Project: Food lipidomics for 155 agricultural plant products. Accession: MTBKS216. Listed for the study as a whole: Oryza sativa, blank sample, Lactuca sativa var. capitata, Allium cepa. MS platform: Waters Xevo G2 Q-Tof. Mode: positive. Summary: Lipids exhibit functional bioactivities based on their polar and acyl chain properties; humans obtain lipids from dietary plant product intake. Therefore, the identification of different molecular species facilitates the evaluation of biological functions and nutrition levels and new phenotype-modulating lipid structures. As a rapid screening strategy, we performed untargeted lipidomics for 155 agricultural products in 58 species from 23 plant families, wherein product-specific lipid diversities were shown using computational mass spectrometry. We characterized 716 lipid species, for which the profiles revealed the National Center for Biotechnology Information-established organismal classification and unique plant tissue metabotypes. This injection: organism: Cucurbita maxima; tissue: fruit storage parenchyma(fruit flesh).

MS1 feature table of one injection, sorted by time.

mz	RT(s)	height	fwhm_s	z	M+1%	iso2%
897.536	313	8.2e2	6	-	-	-
678.568	313	4.9e2	4	-	-	-
572.454	313	2.9e2	8	-	-	-
837.623	313	2.5e2	8	-	-	-
951.607	314	8.2e2	8	1	69	-
712.491	314	7.6e2	17	-	-	-
787.616	314	7.2e2	6	-	-	-
827.626	314	6.0e2	8	-	-	-
915.534	314	2.8e2	5	-	-	-
620.527	315	6.2e2	6	-	-	-
828.638	315	5.4e2	5	-	-	-
551.406	315	4.2e2	8	-	-	-
341.309	315	3.6e2	4	-	-	-
762.613	315	2.9e2	10	-	-	-
209.074	315	2.4e2	5	-	-	-
882.649	316	7.6e2	4	-	-	-
149.930	316	4.7e2	5	-	-	-
837.646	316	4.6e2	7	-	-	-
762.574	317	6.3e2	5	-	-	-
684.620	317	5.7e2	5	-	-	-
781.572	317	4.0e2	9	-	-	-
207.160	317	2.6e2	8	-	-	-
843.606	317	2.4e2	7	-	-	-
924.737	317	4.2e2	5	-	-	-
662.569	317	4.1e2	7	-	-	-
779.544	317	3.9e2	8	-	-	-
845.589	317	3.1e2	9	-	-	-
775.621	317	2.7e2	6	1	61	-
828.631	318	6.6e2	4	-	-	-
171.150	318	5.7e2	11	-	-	-
1023.678	318	4.6e2	4	-	-	-
883.649	318	3.5e2	6	-	-	-
587.538	318	3.4e2	9	-	-	-
713.506	318	3.1e2	4	-	-	-
586.552	318	9.2e2	7	-	-	-
1018.741	318	5.9e2	5	-	-	-
782.547	318	5.7e2	5	-	-	-
689.487	318	5.6e2	2	-	-	-
171.138	318	3.4e2	6	-	-	-
595.478	318	2.4e2	5	-	-	-
